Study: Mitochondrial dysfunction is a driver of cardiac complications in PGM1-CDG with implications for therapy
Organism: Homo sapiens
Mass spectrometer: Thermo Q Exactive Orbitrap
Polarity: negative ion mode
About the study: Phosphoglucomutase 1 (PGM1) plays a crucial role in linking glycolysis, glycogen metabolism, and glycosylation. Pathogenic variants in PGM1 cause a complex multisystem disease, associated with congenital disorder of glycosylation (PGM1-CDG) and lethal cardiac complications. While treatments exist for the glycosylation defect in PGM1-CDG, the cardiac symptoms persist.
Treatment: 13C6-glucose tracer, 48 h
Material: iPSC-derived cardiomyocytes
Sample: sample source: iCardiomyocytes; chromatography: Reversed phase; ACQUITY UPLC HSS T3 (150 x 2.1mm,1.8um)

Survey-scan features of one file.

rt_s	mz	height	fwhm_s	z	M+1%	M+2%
47	116.929	5.4e7	8	-	-	-
47	130.944	1.7e7	2	-	-	-
56	201.026	4.6e7	4	1	5	14
62	141.017	1.9e8	3	-	-	-
63	141.017	2.2e8	2	1	5	1
64	223.020	4.0e7	28	1	7	1
64	387.026	2.9e7	11	-	-	-
64	403.000	2.6e7	10	1	11	2
64	156.991	2.4e7	7	1	4	8
64	485.004	2.0e7	10	1	13	6
64	305.023	5.1e7	12	1	8	-
64	320.996	2.7e7	12	1	9	7
65	141.017	2.2e8	6	1	5	1
72	156.991	2.1e7	7	-	-	-
74	141.017	1.6e8	3	-	-	-
77	141.017	1.9e8	6	-	-	-
77	305.023	2.7e7	13	-	-	-
77	156.991	2.0e7	12	-	-	-
83	141.017	1.5e8	3	-	-	-
85	141.017	1.4e8	5	-	-	-
88	239.077	5.2e7	3	1	9	1
88	179.056	4.5e7	3	1	6	1
88	245.097	2.5e7	3	1	3	2
88	185.076	2.0e7	3	-	-	-
89	131.046	8.0e7	2	1	5	1
90	131.046	7.9e7	5	1	5	1
91	91.051	2.3e7	3	-	-	-
92	145.062	2.3e8	4	1	0	7
92	130.051	4.1e7	3	1	5	1
92	118.051	3.0e7	3	1	5	1
96	114.056	6.4e7	5	1	7	10
97	114.056	5.6e7	3	1	8	12
101	131.046	5.3e7	5	-	-	-
101	179.056	1.8e7	12	-	-	-
101	145.062	1.4e8	6	-	-	-
101	116.929	1.7e7	8	-	-	-
102	130.051	2.4e7	5	-	-	-
103	114.056	3.0e7	2	-	-	-
103	118.051	1.9e7	9	-	-	-
103	115.921	3.1e7	2	-	-	-
104	116.929	1.8e7	3	-	-	-
105	115.921	3.1e7	5	-	-	-
120	235.974	2.8e7	116	1	1	-
120	234.976	2.3e7	81	-	-	-
146	130.087	1.7e7	4	-	-	-
151	130.088	2.0e7	4	-	-	-
153	130.087	2.8e7	4	-	-	-
155	130.087	2.7e7	2	-	-	-
170	130.087	3.4e7	4	1	7	-
173	130.088	3.0e7	9	-	-	-
208	140.012	2.0e7	7	-	-	-
212	140.012	1.9e7	11	-	-	-
278	212.075	1.9e7	246	-	-	-
379	146.046	2.0e7	3	-	-	-
381	148.053	2.2e7	5	-	-	-
381	146.046	2.6e7	3	-	-	-
384	151.063	1.9e7	5	-	-	-
384	148.053	5.3e7	5	-	-	-
384	149.056	3.5e7	6	-	-	-
386	150.059	4.6e7	2	-	-	-
388	148.053	6.7e7	5	-	-	-
389	147.049	1.7e7	3	-	-	-
389	151.063	4.1e7	3	1	1	1
390	148.053	7.8e7	7	-	-	-
390	150.059	5.7e7	8	-	-	-
390	149.056	5.1e7	10	-	-	-
390	146.046	8.6e7	11	-	-	-
390	148.053	6.4e7	2	-	-	-
390	147.050	1.9e7	5	-	-	-
391	151.063	3.3e7	5	-	-	-
395	151.063	2.2e7	3	-	-	-
398	146.046	4.4e7	2	1	0	1
398	148.053	3.9e7	3	-	-	-
398	149.056	2.6e7	3	-	-	-
398	151.063	2.0e7	2	-	-	-
401	146.046	3.6e7	7	-	-	-
419	132.030	1.7e7	8	-	-	-
436	141.017	2.4e7	16	-	-	-
438	141.017	2.4e7	2	-	-	-
438	116.929	2.1e7	32	-	-	-
440	141.017	2.3e7	5	-	-	-
441	141.017	2.5e7	3	-	-	-
447	141.017	2.6e7	4	-	-	-
454	141.017	2.9e7	2	-	-	-
459	141.017	3.4e7	13	-	-	-
465	116.929	2.8e7	10	-	-	-
468	116.929	2.4e7	3	-	-	-
471	141.017	3.3e7	10	-	-	-
476	116.929	2.8e7	5	-	-	-
481	141.017	3.7e7	3	-	-	-
481	234.976	3.4e7	86	-	-	-
481	116.929	3.1e7	9	-	-	-
483	141.017	3.3e7	2	-	-	-
488	141.017	3.8e7	2	-	-	-
490	141.017	4.0e7	8	1	4	1
490	234.976	3.5e7	22	-	-	-
490	116.929	3.3e7	6	-	-	-
490	235.974	2.4e7	100	1	7	4
493	141.017	3.3e7	2	-	-	-
493	116.929	3.0e7	3	-	-	-
